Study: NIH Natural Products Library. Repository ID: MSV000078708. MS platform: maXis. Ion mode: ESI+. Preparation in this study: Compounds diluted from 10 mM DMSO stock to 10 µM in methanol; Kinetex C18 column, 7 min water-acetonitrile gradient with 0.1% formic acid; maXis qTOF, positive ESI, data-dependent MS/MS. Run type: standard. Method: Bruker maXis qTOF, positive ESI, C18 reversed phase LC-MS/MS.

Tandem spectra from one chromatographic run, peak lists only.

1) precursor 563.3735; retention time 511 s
++++, over 60%: 563.3743. +++, 25 to 60%: 184.8851,282.2802,561.3881. ++, 5 to 25%: 109.0277,140.8425,149.0609,226.0550,226.9526,252.8752,267.2391,268.7803,310.3018,324.3374,340.1722,358.9591,445.1824,561.3271.

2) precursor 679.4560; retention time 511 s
++++, over 60%: 679.4579. +++, 25 to 60%: 677.4445. ++, 5 to 25%: 98.9890,121.0946,153.1590,181.0692,203.0778,252.8761,273.1837,311.2956,323.2630,325.3059,431.2957,519.3851,616.5483,635.4302,642.9133,676.9628.

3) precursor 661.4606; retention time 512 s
++++, over 60%: 661.4650. +++, 25 to 60%: 225.0817. ++, 5 to 25%: 127.9886,161.0579,179.0744,189.0472,189.0699,207.0669,226.0798,252.8749,440.9470,489.3131,490.3247,546.3826,549.3406,601.4426,602.4407,659.5037.

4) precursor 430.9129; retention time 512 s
++++, over 60%: 311.2937,429.3210. +++, 25 to 60%: 158.9646,312.3016,372.1597,387.8177. ++, 5 to 25%: 132.9880,161.0113,176.9841,184.8826,203.1119,215.0688,233.8751,244.0710,288.9215,387.3162,389.1868,428.3331.

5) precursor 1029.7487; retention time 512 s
++++, over 60%: 1029.7430. +++, 25 to 60%: 247.0975,305.1068,444.1920,502.3229,969.7279,1009.7437,1027.7896. ++, 5 to 25%: 241.0858,265.9620,307.1231,311.9400,352.1095,367.1391,388.8610,510.8567,640.7805,1026.7389.

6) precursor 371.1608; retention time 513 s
++++, over 60%: 368.4232. +++, 25 to 60%: 106.0453,121.1056,122.0999,129.0784,130.1548,151.9692,169.2100,184.8869,195.0914,228.1246,252.0929,283.2624,312.1523,331.1222,335.2529,347.1124,369.4187.

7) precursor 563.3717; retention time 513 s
++++, over 60%: 563.3728. +++, 25 to 60%: 158.9694,226.9533,561.3882. ++, 5 to 25%: 249.0648,295.8779,298.3446,310.3229,327.3446,360.1518,365.2272,372.1712,524.6465,533.3441,537.5767,546.3710,561.4776,561.8597.

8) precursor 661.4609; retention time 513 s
++++, over 60%: 225.0761,661.4637. +++, 25 to 60%: 489.3224,549.3412,601.4423. ++, 5 to 25%: 109.0652,161.0579,162.0604,179.0718,207.0652,226.0796,360.2126,366.9069,377.1983,490.3267,550.3522,602.4512,658.5005.

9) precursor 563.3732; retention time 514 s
++++, over 60%: 563.3800. +++, 25 to 60%: 226.9480. ++, 5 to 25%: 135.0063,139.0673,158.9651,181.0882,217.1141,282.2821,312.3142,331.9270,371.1548,397.1988,400.1714,523.3258,533.3354,542.6375,561.3401,561.4366.

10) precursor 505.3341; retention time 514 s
++++, over 60%: 505.3378. +++, 25 to 60%: 184.8871. ++, 5 to 25%: 123.0807,217.0936,243.8785,249.1503,259.9399,260.1100,331.1732,358.3112,369.1865,372.1685,393.2262,395.2891,474.3185,503.2829,503.3378,503.3722.

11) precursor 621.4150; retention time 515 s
++++, over 60%: 621.4240. +++, 25 to 60%: 619.4402. ++, 5 to 25%: 123.0874,129.9836,161.1101,191.0266,213.0076,216.9179,242.9672,265.9722,270.9027,290.8400,354.3366,567.3988,578.3411,619.1222,619.3022,619.5432.

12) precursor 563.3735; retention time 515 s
++++, over 60%: 563.3712. +++, 25 to 60%: 158.9647,561.3989. ++, 5 to 25%: 189.0566,217.1173,226.9576,242.8448,243.0030,267.2722,279.1145,431.3545,447.3061,499.4285,552.5817,560.3945,560.4299,561.5211,561.7994.

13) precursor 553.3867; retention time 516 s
++++, over 60%: 550.6293,551.6276. +++, 25 to 60%: 129.9895,200.0998,240.1077,252.8873,293.0710,298.3468,300.3597,364.1523,551.3571. ++, 5 to 25%: 188.0318,201.1118,217.0088,243.1144,311.2931,338.0034,383.1644.

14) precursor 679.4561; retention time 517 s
++++, over 60%: 677.4512,679.4621. +++, 25 to 60%: 252.8778,311.2956,439.1966,495.2751,551.3305. ++, 5 to 25%: 131.0900,132.9882,158.9725,247.2128,347.1761,371.2357,383.1437,405.3645,405.9137,439.1401,677.4903.

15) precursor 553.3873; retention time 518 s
++++, over 60%: 550.6285,553.3915. +++, 25 to 60%: 551.3616,551.6257. ++, 5 to 25%: 123.1006,134.9972,139.0792,199.1408,216.0569,216.9237,298.3417,312.2971,356.3213,357.1634,527.8115,550.5437,551.2906,551.7399.

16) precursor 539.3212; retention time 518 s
++++, over 60%: 441.2166,497.2777. +++, 25 to 60%: 498.2747. ++, 5 to 25%: 102.0864,129.9917,143.1291,218.9335,223.1234,236.0599,256.2629,425.5045,475.3207,497.3578,499.2906,537.3223,537.3972,537.6422,539.3170.

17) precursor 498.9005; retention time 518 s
++++, over 60%: 116.0476,123.1139,158.9598,162.0943,172.0937,278.9416,285.2126,317.1414,371.1627,497.3179. +++, 25 to 60%: 157.1457,172.1118,184.9034,226.9511,298.3451,330.0407,341.2347,433.1669.

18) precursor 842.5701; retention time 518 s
++++, over 60%: 226.9534. +++, 25 to 60%: 176.1408,216.1037,294.9343,346.1649,347.1760,362.9265,363.9319,783.5493,840.5571,842.5790. ++, 5 to 25%: 165.9356,169.8426,186.0826,216.9208,305.1491,358.0931,520.0214.

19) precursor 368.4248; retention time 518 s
++++, over 60%: 368.4214. +++, 25 to 60%: 132.9790,207.1831,366.0880. ++, 5 to 25%: 142.9386,160.1389,165.9818,184.8845,192.1175,198.1310,201.9849,204.2627,256.2948,311.1515,324.3453,364.1028,366.1908.

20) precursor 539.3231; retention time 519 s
++++, over 60%: 497.2761. +++, 25 to 60%: 441.2209,498.2870. ++, 5 to 25%: 108.0802,129.9871,142.9385,158.9622,265.9660,269.8128,269.8455,288.8948,299.3462,326.2620,416.2356,442.2161,499.2728,537.3882,539.3274.

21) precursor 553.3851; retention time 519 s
++++, over 60%: 550.6279. +++, 25 to 60%: 298.3497,311.2863,331.1696,362.1531,551.6404. ++, 5 to 25%: 139.9913,180.9918,188.0043,197.9684,215.0953,215.1829,270.2412,282.2788,283.2695,354.4113,528.2640,551.0525.

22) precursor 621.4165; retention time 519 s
++++, over 60%: 621.4228. +++, 25 to 60%: 619.4316. ++, 5 to 25%: 129.9836,219.9653,231.0985,240.8574,283.2595,298.2706,315.3432,331.8654,371.1893,398.8825,409.2082,435.1323,546.7904,612.8586,618.4656,618.9138.

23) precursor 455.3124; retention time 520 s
++++, over 60%: 140.1397,184.8952,203.1235,218.1948,251.0830,284.9200,291.7026,317.1802,340.3416,371.2238,372.1524,453.3927. +++, 25 to 60%: 299.1878,413.2645,415.3103,438.2101. ++, 5 to 25%: 107.0748,335.7053.

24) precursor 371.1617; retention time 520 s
++++, over 60%: 368.4205,369.4253. +++, 25 to 60%: 95.0857,135.0781,170.0968,195.1028,198.1476,209.8962,224.2038,233.9758,282.1117,313.1487,321.9265,324.3218,353.1871. ++, 5 to 25%: 100.1052,365.3189,371.1586.

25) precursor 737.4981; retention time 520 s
++++, over 60%: 226.9550,737.5017. +++, 25 to 60%: 101.9678,145.9646,158.9624,194.9999,197.9880,243.9452,265.9592,529.2755,648.6498,734.5184,735.3901,735.4858,735.5735. ++, 5 to 25%: 200.0911,292.8936,664.4620.

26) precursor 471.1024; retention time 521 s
++++, over 60%: 116.0508,172.1169. +++, 25 to 60%: 122.0952,471.1006. ++, 5 to 25%: 109.9964,117.0617,133.9815,144.0233,173.1212,174.1104,175.0435,251.9731,265.9720,268.0242,284.8763,370.2619,469.2648,469.3123.

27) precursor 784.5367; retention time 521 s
++++, over 60%: 122.0963. ++, 5 to 25%: 106.0619,108.0740,123.0966,124.0866,124.1118,156.1467,214.9377,226.9524,290.0020,362.9274,439.2086,495.2738,530.4437,607.3975,610.3970,663.4668,781.5281.

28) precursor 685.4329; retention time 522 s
++++, over 60%: 685.4374. +, up to 5%: 226.9558.

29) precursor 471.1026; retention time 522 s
++++, over 60%: 172.1153. +++, 25 to 60%: 116.0532,173.1192. ++, 5 to 25%: 108.0885,118.0480,126.9058,128.1385,129.9893,163.1375,165.8254,226.9601,268.0254,291.0981,297.0162,335.1697,375.1910,401.1916,469.3962.

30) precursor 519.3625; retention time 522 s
++++, over 60%: 407.2408,517.3737,519.3669. +++, 25 to 60%: 239.9133,255.1585,289.9480,408.2432,517.1116. ++, 5 to 25%: 170.0216,204.0921,278.2440,315.0961,406.2064,409.2527,409.9254,421.4129,463.2955,475.0734.

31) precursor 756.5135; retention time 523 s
++++, over 60%: 320.1553,685.4404,686.4370. +++, 25 to 60%: 226.9585,231.0503,246.1521,265.9657,274.1503,320.1044,327.0212,342.0182,374.2443,423.8024,472.2639,552.6846,584.4056,687.4323,710.4274.

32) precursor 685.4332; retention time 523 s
++++, over 60%: 685.4366.

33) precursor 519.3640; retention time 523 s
++++, over 60%: 517.3729,519.3696. +++, 25 to 60%: 407.2424,408.2448. ++, 5 to 25%: 112.8938,129.9892,158.9642,172.0466,220.0272,265.1093,269.8683,273.1709,297.8019,387.1912,388.1944,452.2829,477.2793,517.4622.

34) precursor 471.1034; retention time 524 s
++++, over 60%: 172.1137. +++, 25 to 60%: 116.0522. ++, 5 to 25%: 118.0494,132.0007,150.1518,172.8987,173.1171,175.0224,185.8925,227.9445,230.8716,294.1894,304.7769,311.3022,315.1417,326.1613,469.2130,469.3381.

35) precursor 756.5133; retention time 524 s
++++, over 60%: 685.4308,686.4395. +++, 25 to 60%: 226.9543,256.1245,265.9658,472.2650,584.3787,686.7479,687.4431. ++, 5 to 25%: 95.0702,150.1147,228.1368,379.2468,417.9061,473.2657,503.0865,552.3474,688.4484.

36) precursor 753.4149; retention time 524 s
++++, over 60%: 685.4321. +++, 25 to 60%: 226.9503,472.2598,686.4376. ++, 5 to 25%: 144.1045,275.1449,291.9474,341.0212,422.2628,551.3187,584.4017,594.9085,687.4398,697.5186,709.3810,710.3955,712.4228,749.5557.

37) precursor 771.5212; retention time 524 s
++++, over 60%: 108.0808. +++, 25 to 60%: 109.0787,685.4294. ++, 5 to 25%: 107.9746,151.0800,176.9843,223.0340,226.9505,231.0592,294.9409,295.1050,362.9269,367.1929,430.9077,438.2850,438.7810,496.3193,771.5192.

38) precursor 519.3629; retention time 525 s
++++, over 60%: 407.2358,517.3730,519.3663. +++, 25 to 60%: 144.9276,179.1383,184.0302,289.2129,295.1119,331.2023,408.2367,421.1840,466.5698,485.4102,501.4229,516.3731. ++, 5 to 25%: 253.1847,297.1293,437.2857.

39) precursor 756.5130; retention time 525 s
++++, over 60%: 685.4296. +++, 25 to 60%: 320.1418,686.4431,687.4197. ++, 5 to 25%: 181.1043,256.1492,265.0057,282.9782,284.1546,288.2119,303.1427,320.8597,337.1072,359.0276,430.2843,584.9360,675.4164,752.9542.

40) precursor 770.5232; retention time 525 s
++++, over 60%: 108.0817. +++, 25 to 60%: 109.0752,226.9498. ++, 5 to 25%: 96.8601,110.0757,216.9340,243.9448,244.1646,284.8596,362.9370,441.7755,491.5026,495.2600,551.3470,599.3444,685.4378,689.2560,700.4782.

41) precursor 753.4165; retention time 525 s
++++, over 60%: 685.4337. +++, 25 to 60%: 95.0683,584.3883,686.4358,711.3837. ++, 5 to 25%: 132.9836,133.0639,177.0612,210.0491,280.9829,327.0787,687.4349,696.5281,709.3802,710.4430,749.5163,750.2968,751.5009.

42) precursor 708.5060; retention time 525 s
++++, over 60%: 495.2740. +++, 25 to 60%: 440.2005,496.2715,551.3310,552.3303,607.3905,608.3912,609.3207,663.4553,705.5101. ++, 5 to 25%: 176.0721,226.9614,243.9470,383.1473,492.6638,674.9355,687.4701,706.4733.

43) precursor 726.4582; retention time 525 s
++++, over 60%: 685.4377. +++, 25 to 60%: 686.4390. ++, 5 to 25%: 687.4413. +, up to 5%: 688.4485.

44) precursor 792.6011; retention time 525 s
++++, over 60%: 130.1586. +++, 25 to 60%: 131.1617. ++, 5 to 25%: 134.0714,134.0990,145.9983,232.8933,265.9656,279.0878,312.1106,335.2424,371.1589,435.1656,493.1498,685.4292,789.5226,789.5614,790.5425,790.5879.

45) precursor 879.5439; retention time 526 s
++++, over 60%: 217.1055. ++, 5 to 25%: 107.9664,129.9870,158.9642,213.1378,214.1386,215.0890,216.1651,218.1079,218.1537,226.9472,265.9684,283.2696,388.8471,401.9333,471.1013,669.4141,685.3322.

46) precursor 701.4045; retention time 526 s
++++, over 60%: 158.9660,226.9492. +++, 25 to 60%: 129.9848,161.0091,279.8965,293.8723,307.1691,353.1650,360.1827,403.8351,416.1872,418.9040,430.9041,586.4537,588.3977,664.4339,698.9729,699.4947.

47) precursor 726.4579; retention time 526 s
++++, over 60%: 685.4376. +++, 25 to 60%: 686.4413. ++, 5 to 25%: 687.4454. +, up to 5%: 688.4424,703.4443.

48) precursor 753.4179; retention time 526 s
++++, over 60%: 685.4366,686.4346. ++, 5 to 25%: 120.9832,226.9617,228.1456,243.9471,430.9164,439.1946,472.2707,500.3942,607.3918,691.4411,693.3505,696.5192,710.4095,711.3616,717.9698,751.5110.

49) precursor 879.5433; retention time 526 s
++++, over 60%: 217.1051. ++, 5 to 25%: 187.9635,214.1438,215.1251,216.0891,216.9150,216.9883,218.1050,218.1796,219.1809,220.1426,226.9500,261.0999,265.9656,329.2494,346.9870,472.1104,473.1093.

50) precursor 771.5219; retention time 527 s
++++, over 60%: 108.0801. +++, 25 to 60%: 109.0794. ++, 5 to 25%: 113.0737,114.1429,161.0259,194.9945,213.0861,226.9529,295.9744,313.8890,359.2126,362.9271,444.8181,501.2093,569.8098,652.8289,712.3438,728.3854.

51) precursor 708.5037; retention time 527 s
++++, over 60%: 495.2686,607.3931. +++, 25 to 60%: 218.9188,384.1506,439.2111,496.2688,551.3281,608.4010,661.4393,665.4777,687.4739. ++, 5 to 25%: 285.2395,439.3236,440.2054,552.3154,706.4871,706.5114,708.5065.

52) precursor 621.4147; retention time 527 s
++++, over 60%: 621.4208. +++, 25 to 60%: 340.3584,354.3854,439.1901,467.3185,619.4106. ++, 5 to 25%: 129.9893,132.8368,158.9646,197.9769,226.9481,268.1352,443.2789,495.2739,534.2833,551.3754,618.4330,619.4975.

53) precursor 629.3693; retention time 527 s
++++, over 60%: 629.3751. +++, 25 to 60%: 172.0337,218.9158,226.9614,255.1617,269.2480,297.2598,626.3854. ++, 5 to 25%: 129.9871,297.2838,304.0654,377.1996,400.8609,490.2990,574.4467,575.5062,594.5063,627.4416.

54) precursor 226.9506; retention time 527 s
++++, over 60%: 169.0755,170.0812,183.0916. +++, 25 to 60%: 141.0625,146.0992,152.0577,155.0661,156.0775,168.0832,181.0774,184.1001,185.1079,196.1084,197.1185,198.1188,210.1161,212.1079. ++, 5 to 25%: 153.0484.

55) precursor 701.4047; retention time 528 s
++++, over 60%: 158.9653. +++, 25 to 60%: 226.9550,699.5888,701.4012. ++, 5 to 25%: 107.9664,153.0508,197.9711,234.9205,250.2542,312.2933,349.2779,363.9316,376.6930,530.2924,585.4076,685.4465,698.5004,699.3827.

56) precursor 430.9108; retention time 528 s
++++, over 60%: 158.9622,311.2969,429.3108. +++, 25 to 60%: 140.0666,153.1222,161.9700,166.1124,184.8813,191.0677,226.9553,247.2688,312.3074,371.1432,413.1916,428.3335,429.1124. ++, 5 to 25%: 222.0957,312.7014.

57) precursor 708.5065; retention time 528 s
++++, over 60%: 439.1997,495.2614,496.2766,551.3265,607.3897. +++, 25 to 60%: 151.1485,158.9776,311.0214,371.1618,383.1423,439.1414,552.3309,566.4931,609.3942,670.4647,687.4855,705.5200,705.5361.

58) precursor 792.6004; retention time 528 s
++++, over 60%: 130.1588. +++, 25 to 60%: 98.8704,130.0550,134.0967,551.3305,685.4274,789.5382. ++, 5 to 25%: 111.0950,156.9810,207.9485,363.1726,391.9248,399.0692,439.1896,456.2832,698.4460,789.8052,790.5739.

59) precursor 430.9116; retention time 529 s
++++, over 60%: 246.1431,311.2938,312.3014. +++, 25 to 60%: 129.9822,135.0779,158.9595,160.0278,171.8010,182.8922,247.1089,275.1115,288.9890,296.0798,330.2028,331.2271,339.3248,375.3147,429.3179.

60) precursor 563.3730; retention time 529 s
++++, over 60%: 563.3763. +++, 25 to 60%: 226.9533,561.3932. ++, 5 to 25%: 102.0158,122.0954,134.9969,150.1296,158.8792,259.1347,359.1363,371.3421,372.0943,476.5702,497.4056,560.5146,560.9069,561.3051,561.8689.

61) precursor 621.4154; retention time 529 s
++++, over 60%: 621.4208. +++, 25 to 60%: 129.9845. ++, 5 to 25%: 158.9635,166.0583,216.9321,216.9995,227.0466,270.9775,310.3158,376.2947,456.1636,522.2739,574.9655,586.3800,589.4106,619.4086,619.4457,619.6190.

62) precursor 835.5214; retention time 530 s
++++, over 60%: 173.0779. +++, 25 to 60%: 226.9492. ++, 5 to 25%: 155.0640,158.9691,172.1131,174.0834,175.1200,225.0460,285.0008,294.9460,323.9182,355.0710,362.9150,468.2859,493.1224,507.8200,686.4255,833.5831.

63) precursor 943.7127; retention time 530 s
++++, over 60%: 226.9523. +++, 25 to 60%: 133.0981,193.0811,243.9372,249.1185,283.0983,284.2581,284.3343,353.3849,388.8675,406.4101,420.8856,563.1576,589.3284,685.4361,720.4800,831.5699,831.6136.

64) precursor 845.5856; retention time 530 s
++++, over 60%: 158.9685,185.1079,843.5742,845.5881. +++, 25 to 60%: 115.9487,182.1904,184.1111,200.9476,226.9528,265.9642,295.0840,312.0432,362.9347,373.1470,430.9113,523.3342,684.4351,770.9064.

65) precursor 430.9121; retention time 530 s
++++, over 60%: 311.2909,429.3252. +++, 25 to 60%: 158.9642. ++, 5 to 25%: 107.9683,110.1048,137.1258,181.1522,226.9551,227.0975,257.1234,310.2878,311.8394,312.2988,368.9527,402.2200,428.1847,428.4359. +, up to 5%: 306.7011.

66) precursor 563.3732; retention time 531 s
++++, over 60%: 561.3950,563.3749. +++, 25 to 60%: 226.9490,281.2961,282.2765,328.9453,371.1657,560.3320,560.5185. ++, 5 to 25%: 123.9941,223.1675,252.1339,324.3446,437.8470,447.2888,475.2199,494.3740,561.5406.

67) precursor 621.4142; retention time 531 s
++++, over 60%: 621.4186. +++, 25 to 60%: 619.4203. ++, 5 to 25%: 129.9845,158.9642,169.8526,213.0159,216.9182,219.1834,234.9232,318.2441,340.3595,353.3437,396.9682,403.2944,446.2875,455.2804,501.1948,619.5746.

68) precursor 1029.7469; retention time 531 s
++++, over 60%: 1029.7482. +++, 25 to 60%: 129.9845,226.9497,351.1054,1026.7924. ++, 5 to 25%: 158.9677,243.1082,259.9297,301.2082,305.1103,365.1372,430.9609,501.2126,745.4799,857.5924,969.7426,970.7363,1026.8457.

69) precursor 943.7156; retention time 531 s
++++, over 60%: 943.7143. +++, 25 to 60%: 226.9487,265.9604,401.9167,607.3429,831.5935. ++, 5 to 25%: 158.9628,214.9666,263.9500,279.1472,437.9803,477.8485,570.4691,609.8013,685.4284,832.6115,863.6018,941.6875.

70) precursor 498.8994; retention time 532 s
++++, over 60%: 158.9655. +++, 25 to 60%: 113.9304,123.0852,156.1393,175.9506,184.8888,207.1315,212.1254,213.0599,226.9515,251.1084,262.9426,340.1913,414.3336,427.3005,461.2543,481.4151,495.8276.

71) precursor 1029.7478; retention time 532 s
++++, over 60%: 226.9499. +++, 25 to 60%: 129.9916,139.1261,165.0573,179.0585,209.1214,216.9296,243.1147,261.2156,305.1021,351.1061,502.3143,857.5942,857.6512,918.6390,969.4885,969.7267,1027.6530.

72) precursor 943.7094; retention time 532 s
++++, over 60%: 943.7216. +++, 25 to 60%: 158.9573,202.9960,226.9549,243.9377,245.9594,265.9695,284.3326,285.1276,297.2700,397.9015,430.9061,607.3154,607.3559,608.3338,721.4456,831.6049,833.5912.

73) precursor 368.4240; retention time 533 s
++++, over 60%: 368.4245. +++, 25 to 60%: 129.9825,177.0189,184.9072,233.1091,276.0339,283.2578,284.2925,324.3345,325.3343,339.3255. ++, 5 to 25%: 169.0058,236.1333,293.1732,295.1394,322.1624,363.1615,366.2022.

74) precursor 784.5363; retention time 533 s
++++, over 60%: 122.0965. +++, 25 to 60%: 158.9608,782.1833. ++, 5 to 25%: 107.0741,123.1037,124.0865,129.8872,177.0930,207.1014,215.0713,226.9481,362.9241,550.4129,607.4042,608.3976,729.5289,741.3502,781.1949.
